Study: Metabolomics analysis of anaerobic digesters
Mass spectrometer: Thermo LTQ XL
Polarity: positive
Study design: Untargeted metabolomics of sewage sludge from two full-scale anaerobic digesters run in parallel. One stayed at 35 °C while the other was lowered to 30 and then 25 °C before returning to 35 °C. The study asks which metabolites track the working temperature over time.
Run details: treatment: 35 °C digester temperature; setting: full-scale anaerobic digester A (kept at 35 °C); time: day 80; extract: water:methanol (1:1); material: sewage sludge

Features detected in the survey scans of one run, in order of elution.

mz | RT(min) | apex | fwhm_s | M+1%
301.253 | 0.68 | 1.3e4 | 11 | -
409.291 | 0.68 | 1.2e4 | 5 | -
698.579 | 0.68 | 1.1e4 | 5 | -
283.209 | 0.68 | 9.9e3 | 8 | -
502.278 | 0.68 | 9.4e3 | 5 | -
380.264 | 0.68 | 8.6e3 | 6 | -
268.227 | 0.68 | 7.8e3 | 10 | -
228.196 | 0.70 | 4.9e4 | 5 | -
317.247 | 0.70 | 2.3e4 | 9 | -
278.117 | 0.70 | 1.7e4 | 5 | -
237.102 | 0.70 | 1.7e4 | 5 | -
253.162 | 0.70 | 1.6e4 | 7 | -
319.263 | 0.70 | 1.5e4 | 8 | -
269.193 | 0.70 | 1.4e4 | 8 | -
426.306 | 0.70 | 1.1e4 | 4 | -
322.222 | 0.70 | 8.5e3 | 5 | -
510.435 | 0.71 | 4.8e4 | 6 | 31
245.988 | 0.71 | 2.0e4 | 10 | -
279.216 | 0.71 | 1.6e4 | 5 | -
221.174 | 0.71 | 1.1e4 | 5 | -
276.195 | 0.71 | 1.1e4 | 5 | -
264.180 | 0.71 | 1.0e4 | 9 | -
255.177 | 0.71 | 9.7e3 | 6 | -
333.206 | 0.71 | 7.6e3 | 4 | -
207.159 | 0.73 | 1.1e5 | 5 | 9
243.170 | 0.73 | 4.6e4 | 4 | -
244.227 | 0.73 | 3.6e4 | 5 | -
224.186 | 0.73 | 2.8e4 | 5 | -
482.368 | 0.73 | 2.2e4 | 7 | -
133.027 | 0.73 | 1.4e4 | 13 | -
287.058 | 0.73 | 1.1e4 | 5 | -
438.306 | 0.73 | 1.0e4 | 5 | -
371.298 | 0.73 | 8.1e3 | 13 | -
88.075 | 0.74 | 1.8e5 | 9 | -
424.363 | 0.74 | 9.6e4 | 4 | 25
438.379 | 0.74 | 5.1e4 | 6 | 21
231.159 | 0.74 | 5.0e4 | 7 | -
568.477 | 0.74 | 2.8e4 | 5 | 45
191.127 | 0.74 | 2.5e4 | 4 | -
626.520 | 0.74 | 2.1e4 | 6 | 54
266.196 | 0.74 | 1.8e4 | 5 | -
271.152 | 0.74 | 1.6e4 | 4 | -
295.120 | 0.74 | 1.6e4 | 5 | -
490.352 | 0.74 | 1.5e4 | 4 | -
287.125 | 0.74 | 1.1e4 | 5 | -
453.398 | 0.74 | 1.0e4 | 8 | -
239.147 | 0.74 | 9.4e3 | 5 | -
381.341 | 0.74 | 8.4e3 | 8 | -
324.238 | 0.76 | 8.7e4 | 5 | 10
382.280 | 0.76 | 6.6e4 | 5 | -
249.170 | 0.76 | 3.9e4 | 5 | 14
612.504 | 0.76 | 3.2e4 | 5 | -
396.332 | 0.76 | 2.6e4 | 4 | -
202.043 | 0.76 | 2.4e4 | 4 | -
115.075 | 0.76 | 2.1e4 | 6 | -
329.193 | 0.76 | 1.9e4 | 4 | -
289.201 | 0.76 | 1.6e4 | 6 | -
208.154 | 0.76 | 1.5e4 | 5 | -
772.579 | 0.76 | 1.4e4 | 5 | 69
144.982 | 0.77 | 1.8e5 | 5 | -
288.253 | 0.77 | 1.5e5 | 4 | -
502.373 | 0.77 | 8.2e4 | 4 | -
540.410 | 0.77 | 6.0e4 | 4 | -
440.322 | 0.77 | 5.7e4 | 6 | 20
598.452 | 0.77 | 5.6e4 | 5 | -
498.363 | 0.77 | 4.5e4 | 8 | 32
286.237 | 0.77 | 3.1e4 | 5 | -
554.462 | 0.77 | 2.5e4 | 5 | -
142.016 | 0.77 | 2.1e4 | 11 | -
310.222 | 0.77 | 8.8e3 | 9 | -
214.180 | 0.77 | 8.5e3 | 6 | -
195.122 | 0.77 | 8.0e3 | 17 | -
482.405 | 0.79 | 9.5e4 | 4 | -
146.980 | 0.79 | 6.9e4 | 7 | -
548.408 | 0.79 | 4.1e4 | 4 | -
656.494 | 0.79 | 3.9e4 | 5 | -
496.420 | 0.79 | 3.1e4 | 6 | -
714.537 | 0.79 | 2.5e4 | 5 | -
268.097 | 0.79 | 2.0e4 | 9 | -
309.227 | 0.80 | 2.9e5 | 4 | -
193.143 | 0.80 | 2.4e5 | 4 | -
500.379 | 0.80 | 1.9e5 | 3 | -
442.338 | 0.80 | 1.6e5 | 4 | -
384.296 | 0.80 | 1.5e5 | 3 | -
520.394 | 0.80 | 1.4e5 | 3 | -
607.457 | 0.80 | 1.4e5 | 3 | -
558.421 | 0.80 | 1.3e5 | 4 | -
367.269 | 0.80 | 9.6e4 | 4 | -
616.462 | 0.80 | 8.5e4 | 3 | -
526.431 | 0.80 | 7.9e4 | 4 | -
546.400 | 0.80 | 7.5e4 | 4 | -
512.415 | 0.80 | 7.3e4 | 4 | -
491.374 | 0.80 | 5.5e4 | 4 | -
590.426 | 0.80 | 5.1e4 | 3 | -
540.446 | 0.80 | 4.5e4 | 3 | -
629.471 | 0.80 | 4.4e4 | 4 | -
297.242 | 0.80 | 3.6e4 | 3 | -
557.411 | 0.80 | 3.6e4 | 4 | -
584.472 | 0.80 | 3.0e4 | 5 | -
331.209 | 0.80 | 2.4e4 | 4 | -
284.222 | 0.82 | 7.5e4 | 4 | -
732.548 | 0.82 | 6.0e4 | 4 | -
400.291 | 0.82 | 4.7e4 | 4 | -
324.070 | 0.82 | 4.4e4 | 13 | -
308.096 | 0.82 | 3.7e4 | 5 | -
600.467 | 0.82 | 3.5e4 | 4 | -
516.373 | 0.82 | 3.1e4 | 4 | -
289.162 | 0.82 | 3.0e4 | 7 | -
731.537 | 0.82 | 3.0e4 | 4 | -
114.091 | 0.82 | 2.9e4 | 10 | -
673.496 | 0.82 | 2.7e4 | 4 | -
378.321 | 0.82 | 2.2e4 | 6 | -
484.348 | 0.82 | 1.7e4 | 7 | -
66.149 | 0.82 | 1.5e4 | 6 | -
730.532 | 0.82 | 1.5e4 | 7 | -
600.431 | 0.82 | 1.5e4 | 4 | -
614.446 | 0.83 | 5.6e4 | 7 | 66
643.969 | 0.83 | 4.3e4 | 3 | -
672.490 | 0.83 | 3.8e4 | 6 | -
587.423 | 0.83 | 3.4e4 | 3 | -
580.415 | 0.83 | 3.4e4 | 3 | -
507.367 | 0.83 | 2.7e4 | 4 | -
328.321 | 0.83 | 2.7e4 | 4 | -
527.886 | 0.83 | 1.8e4 | 4 | -
389.252 | 0.83 | 1.4e4 | 7 | -
194.617 | 0.83 | 1.2e4 | 11 | -
387.236 | 0.83 | 1.0e4 | 10 | -
300.289 | 0.85 | 2.3e5 | 4 | -
556.405 | 0.85 | 5.2e4 | 9 | 57
585.425 | 0.85 | 5.1e4 | 4 | 90
316.284 | 0.85 | 3.0e4 | 6 | -
416.249 | 0.85 | 1.8e4 | 4 | -
488.341 | 0.85 | 1.7e4 | 5 | -
140.001 | 0.85 | 1.5e4 | 4 | -
302.269 | 0.85 | 1.3e4 | 6 | -
258.242 | 0.86 | 3.0e5 | 5 | 13
406.202 | 0.86 | 1.6e5 | 5 | -
326.378 | 0.86 | 7.0e4 | 5 | 24
356.389 | 0.86 | 1.8e4 | 4 | -
181.028 | 0.86 | 1.4e4 | 4 | -
81.044 | 0.86 | 1.1e4 | 14 | -
101.071 | 0.88 | 4.7e4 | 9 | -
118.086 | 0.88 | 2.5e4 | 13 | -
246.206 | 0.88 | 1.9e4 | 9 | -
165.109 | 0.88 | 1.7e4 | 9 | -
332.331 | 0.88 | 1.7e4 | 4 | -
60.044 | 0.89 | 3.3e5 | 6 | -
242.284 | 0.89 | 3.2e5 | 5 | 9
304.300 | 0.89 | 1.3e5 | 6 | 21
123.091 | 0.89 | 1.0e5 | 7 | 6
358.368 | 0.89 | 2.3e4 | 8 | 22
270.315 | 0.89 | 1.7e4 | 4 | -
118.086 | 0.91 | 2.2e4 | 17 | -
164.107 | 0.91 | 9.2e3 | 9 | -
330.337 | 0.92 | 2.2e4 | 12 | 31
287.113 | 0.92 | 1.8e4 | 7 | -
286.118 | 0.92 | 1.2e4 | 4 | -
356.352 | 0.94 | 2.0e4 | 7 | -
124.086 | 0.94 | 1.9e4 | 12 | -
273.167 | 0.94 | 8.4e3 | 26 | -
227.175 | 0.95 | 1.7e4 | 31 | -
329.193 | 0.97 | 8.0e3 | 9 | -
177.043 | 0.98 | 7.7e4 | 4 | -
302.305 | 0.98 | 2.0e4 | 14 | -
334.295 | 0.98 | 1.1e4 | 7 | -
88.063 | 1.01 | 1.3e4 | 5 | -
209.138 | 1.03 | 9.5e3 | 32 | -
338.050 | 1.04 | 6.5e4 | 69 | -
340.047 | 1.04 | 6.0e4 | 66 | -
165.113 | 1.04 | 1.4e4 | 5 | -
344.041 | 1.04 | 1.0e4 | 30 | -
122.096 | 1.07 | 1.4e4 | 12 | -
578.438 | 1.07 | 8.9e3 | 8 | -
71.037 | 1.07 | 8.4e3 | 20 | -
112.895 | 1.07 | 8.1e3 | 8 | -
124.087 | 1.09 | 1.1e4 | 8 | -
377.326 | 1.09 | 9.2e3 | 7 | -
404.207 | 1.09 | 8.7e3 | 27 | -
88.075 | 1.12 | 7.5e4 | 58 | -
141.066 | 1.12 | 9.3e3 | 17 | -
207.159 | 1.13 | 1.4e4 | 56 | -
234.040 | 1.13 | 1.1e4 | 7 | -
114.091 | 1.17 | 1.6e4 | 6 | -
127.050 | 1.17 | 1.3e4 | 12 | -
82.052 | 1.17 | 7.7e3 | 18 | -
74.096 | 1.18 | 7.0e4 | 40 | -
285.047 | 1.18 | 6.4e4 | 67 | -
336.053 | 1.18 | 3.7e4 | 67 | -
232.044 | 1.18 | 2.2e4 | 41 | -
712.066 | 1.18 | 1.4e4 | 14 | -
512.414 | 1.18 | 9.7e3 | 10 | -
719.058 | 1.20 | 4.0e4 | 68 | -
710.070 | 1.20 | 8.4e3 | 14 | -
59.060 | 1.21 | 3.8e5 | 7 | -
289.041 | 1.21 | 1.2e4 | 41 | -
177.043 | 1.23 | 1.5e5 | 46 | -
287.044 | 1.23 | 3.7e4 | 69 | -
468.388 | 1.23 | 1.1e4 | 77 | -
713.067 | 1.24 | 2.0e5 | 69 | 6
711.070 | 1.24 | 1.7e5 | 69 | -
168.122 | 1.24 | 4.0e4 | 23 | -
707.076 | 1.24 | 2.5e4 | 65 | -
716.060 | 1.24 | 1.2e4 | 31 | -
452.394 | 1.24 | 1.1e4 | 22 | -
60.044 | 1.26 | 1.9e5 | 11 | -
717.061 | 1.26 | 8.7e4 | 67 | -
217.104 | 1.26 | 3.5e4 | 29 | -
442.338 | 1.26 | 8.2e3 | 11 | -
151.096 | 1.27 | 7.6e4 | 27 | -
181.037 | 1.27 | 3.2e4 | 46 | -
89.059 | 1.27 | 2.2e4 | 4 | -
482.404 | 1.27 | 1.6e4 | 36 | -
133.086 | 1.27 | 1.5e4 | 5 | -
215.175 | 1.27 | 8.0e3 | 23 | -
400.290 | 1.29 | 8.5e3 | 21 | -
342.248 | 1.29 | 7.9e3 | 10 | -
60.044 | 1.32 | 2.2e5 | 4 | -
81.987 | 1.32 | 1.0e4 | 17 | -
173.078 | 1.32 | 1.0e4 | 15 | -
715.064 | 1.33 | 1.5e5 | 68 | -
512.415 | 1.33 | 1.1e4 | 16 | -
372.223 | 1.33 | 7.7e3 | 7 | -
195.122 | 1.35 | 3.6e5 | 22 | -
194.070 | 1.35 | 8.8e3 | 17 | -
179.040 | 1.36 | 1.6e5 | 41 | -
256.263 | 1.36 | 1.1e4 | 14 | -
287.116 | 1.38 | 1.9e4 | 23 | -
79.989 | 1.39 | 2.2e5 | 31 | -
230.046 | 1.39 | 1.6e4 | 25 | -
394.352 | 1.41 | 1.3e4 | 24 | -
196.067 | 1.41 | 1.1e4 | 32 | -
358.368 | 1.41 | 9.5e3 | 20 | -
709.073 | 1.42 | 8.8e4 | 71 | -
215.089 | 1.42 | 1.1e4 | 19 | -
59.060 | 1.44 | 3.6e5 | 5 | -
212.149 | 1.44 | 5.1e4 | 34 | -
101.071 | 1.44 | 2.0e4 | 12 | -
438.378 | 1.44 | 1.8e4 | 61 | -
195.125 | 1.44 | 1.2e4 | 13 | -
83.060 | 1.45 | 6.5e4 | 34 | -
196.126 | 1.45 | 2.3e4 | 34 | -
210.133 | 1.48 | 4.1e4 | 31 | -
88.063 | 1.48 | 1.4e4 | 15 | -
159.043 | 1.51 | 2.3e4 | 37 | -
89.059 | 1.51 | 1.6e4 | 15 | -
60.044 | 1.53 | 2.3e5 | 7 | -
733.996 | 1.53 | 8.0e3 | 60 | -
175.096 | 1.56 | 8.0e4 | 27 | -
424.363 | 1.56 | 1.0e4 | 52 | -
287.029 | 1.56 | 7.9e3 | 37 | -
324.069 | 1.57 | 1.8e4 | 25 | -
105.090 | 1.57 | 9.9e3 | 36 | -
101.071 | 1.59 | 1.4e4 | 5 | -
59.060 | 1.60 | 3.5e5 | 9 | -
114.091 | 1.63 | 1.2e4 | 11 | -
60.044 | 1.65 | 2.8e5 | 7 | -
64.015 | 1.65 | 2.6e5 | 5 | -
79.989 | 1.66 | 3.2e5 | 15 | -
59.060 | 1.70 | 3.4e5 | 5 | -
407.205 | 1.71 | 8.0e3 | 16 | -
79.989 | 1.76 | 3.2e5 | 14 | -
326.378 | 1.79 | 1.0e4 | 20 | -
81.988 | 1.80 | 1.8e4 | 9 | -
199.180 | 1.80 | 9.1e3 | 16 | -
243.287 | 1.80 | 8.4e3 | 31 | -
123.091 | 1.82 | 6.2e4 | 36 | -
502.373 | 1.85 | 3.7e4 | 143 | 32
358.368 | 1.85 | 9.3e3 | 35 | -
408.367 | 1.85 | 8.2e3 | 24 | -
74.096 | 1.86 | 4.2e4 | 23 | -
735.994 | 1.86 | 7.7e3 | 36 | -
330.336 | 1.88 | 1.5e4 | 8 | -
721.055 | 1.88 | 1.2e4 | 28 | -
272.170 | 1.88 | 1.2e4 | 7 | -
274.266 | 1.88 | 1.2e4 | 6 | -
81.044 | 1.88 | 1.0e4 | 12 | -
239.149 | 1.89 | 1.7e5 | 40 | 8
256.175 | 1.89 | 8.4e4 | 47 | -
306.263 | 1.89 | 1.8e4 | 54 | -
326.378 | 1.89 | 1.1e4 | 5 | -
289.040 | 1.89 | 9.9e3 | 25 | -
285.032 | 1.89 | 8.4e3 | 14 | -
147.043 | 1.89 | 7.6e3 | 7 | -
60.044 | 1.91 | 2.7e5 | 12 | -
283.049 | 1.91 | 4.2e4 | 67 | -
279.159 | 1.91 | 1.1e4 | 22 | -
165.109 | 1.91 | 8.3e3 | 27 | -
59.060 | 1.92 | 3.8e5 | 5 | -
266.124 | 1.92 | 2.3e4 | 51 | -
165.113 | 1.92 | 8.8e3 | 10 | -
342.044 | 1.95 | 2.3e4 | 68 | -
415.325 | 1.95 | 9.1e3 | 25 | -
305.157 | 1.97 | 1.8e4 | 15 | -
274.267 | 1.97 | 1.5e4 | 10 | -
276.280 | 1.97 | 1.1e4 | 26 | -
74.096 | 2.00 | 4.2e4 | 39 | -
219.122 | 2.00 | 3.1e4 | 48 | -
88.063 | 2.00 | 1.0e4 | 14 | -
257.178 | 2.00 | 8.2e3 | 55 | -
122.096 | 2.01 | 9.8e3 | 6 | -
234.040 | 2.01 | 9.5e3 | 13 | -
217.104 | 2.01 | 9.2e3 | 26 | -
259.115 | 2.06 | 2.0e4 | 23 | -
274.281 | 2.07 | 1.1e4 | 15 | -
261.130 | 2.10 | 3.2e4 | 24 | -
114.091 | 2.10 | 1.5e4 | 21 | -
79.989 | 2.12 | 2.6e5 | 5 | -
88.075 | 2.15 | 1.2e5 | 12 | -
254.159 | 2.15 | 4.7e4 | 48 | -
268.097 | 2.15 | 9.0e3 | 7 | -
95.024 | 2.17 | 8.6e3 | 17 | -
96.921 | 2.17 | 7.8e3 | 18 | -
60.044 | 2.18 | 2.9e5 | 5 | -
136.061 | 2.20 | 2.5e5 | 9 | -
118.086 | 2.20 | 1.2e4 | 11 | -
133.027 | 2.20 | 9.4e3 | 17 | -
60.044 | 2.21 | 2.5e5 | 6 | -
64.015 | 2.21 | 2.5e5 | 5 | 2
287.116 | 2.24 | 4.8e4 | 12 | -
252.104 | 2.24 | 2.8e4 | 13 | -
227.175 | 2.24 | 2.7e4 | 36 | -
111.066 | 2.24 | 1.3e4 | 8 | -
391.284 | 2.24 | 8.1e3 | 27 | -
88.075 | 2.26 | 1.7e5 | 8 | -
214.016 | 2.26 | 2.3e4 | 17 | -
59.060 | 2.29 | 2.1e5 | 6 | -
137.045 | 2.30 | 3.4e5 | 7 | -
64.015 | 2.30 | 2.8e5 | 5 | -
300.201 | 2.30 | 8.8e4 | 70 | -
114.091 | 2.30 | 7.7e3 | 5 | -
112.895 | 2.32 | 8.7e3 | 9 | -
128.070 | 2.35 | 2.4e4 | 17 | -
64.015 | 2.36 | 3.1e5 | 7 | -
144.982 | 2.36 | 9.9e4 | 19 | -
59.060 | 2.38 | 2.4e5 | 10 | -
145.097 | 2.38 | 9.1e4 | 27 | -
253.106 | 2.40 | 3.3e4 | 29 | -
152.959 | 2.40 | 1.5e4 | 11 | -
96.921 | 2.40 | 1.3e4 | 11 | -
114.091 | 2.40 | 1.2e4 | 17 | -
252.120 | 2.40 | 1.2e4 | 23 | -
252.098 | 2.40 | 1.1e4 | 12 | -
80.948 | 2.40 | 8.4e3 | 29 | -
252.096 | 2.41 | 1.1e4 | 36 | -
537.215 | 2.43 | 9.2e3 | 27 | -
128.071 | 2.44 | 8.7e3 | 5 | -
274.267 | 2.44 | 8.3e3 | 23 | -
64.015 | 2.47 | 3.4e5 | 4 | -
59.060 | 2.47 | 2.3e5 | 3 | -
268.097 | 2.47 | 1.5e4 | 10 | -
60.044 | 2.49 | 3.1e5 | 5 | -
105.042 | 2.49 | 8.8e3 | 20 | -
283.175 | 2.50 | 3.5e4 | 32 | -
252.115 | 2.53 | 2.8e4 | 27 | -
244.190 | 2.53 | 1.7e4 | 18 | -
64.015 | 2.55 | 2.6e5 | 4 | -
459.351 | 2.55 | 1.0e4 | 41 | -
112.895 | 2.56 | 8.7e3 | 34 | -
59.060 | 2.58 | 2.4e5 | 16 | -
81.988 | 2.58 | 2.2e4 | 28 | -
267.046 | 2.58 | 8.0e3 | 51 | -
64.015 | 2.59 | 3.1e5 | 13 | -
269.100 | 2.59 | 1.2e4 | 31 | -
114.091 | 2.59 | 1.1e4 | 16 | -
137.043 | 2.61 | 1.3e4 | 8 | -
88.075 | 2.62 | 2.2e5 | 21 | 3
252.103 | 2.62 | 2.5e4 | 11 | -
252.116 | 2.62 | 1.9e4 | 26 | -
287.116 | 2.64 | 5.3e4 | 27 | -
301.205 | 2.64 | 1.3e4 | 36 | -
124.086 | 2.64 | 8.3e3 | 16 | -
251.185 | 2.64 | 7.5e3 | 12 | -
327.201 | 2.66 | 8.2e3 | 45 | -
64.015 | 2.72 | 3.1e5 | 4 | 2
88.075 | 2.72 | 2.4e5 | 13 | -
83.060 | 2.72 | 2.9e4 | 39 | -
199.038 | 2.72 | 9.5e3 | 21 | -
157.993 | 2.72 | 9.0e3 | 8 | -
321.131 | 2.73 | 1.0e4 | 12 | -
184.928 | 2.73 | 7.9e3 | 52 | -
137.051 | 2.73 | 7.6e3 | 6 | -
268.099 | 2.75 | 1.5e4 | 5 | -
268.097 | 2.75 | 1.4e4 | 5 | -
105.042 | 2.75 | 1.1e4 | 35 | -
356.352 | 2.75 | 8.9e3 | 11 | -
59.060 | 2.76 | 2.4e5 | 6 | -
274.267 | 2.76 | 1.3e4 | 14 | -
268.110 | 2.78 | 1.2e4 | 16 | -
200.902 | 2.81 | 1.6e4 | 48 | -
175.001 | 2.81 | 1.6e4 | 30 | -
269.101 | 2.85 | 1.1e4 | 21 | -
136.061 | 2.87 | 3.7e5 | 15 | -
148.096 | 2.87 | 3.1e4 | 34 | -
64.015 | 2.89 | 3.4e5 | 11 | -
59.060 | 2.89 | 2.6e5 | 12 | -
88.075 | 2.89 | 2.5e5 | 6 | -
81.988 | 2.89 | 2.7e4 | 37 | -
182.948 | 2.89 | 1.0e4 | 15 | -
164.110 | 2.90 | 1.7e5 | 39 | -
288.117 | 2.90 | 8.3e3 | 18 | -
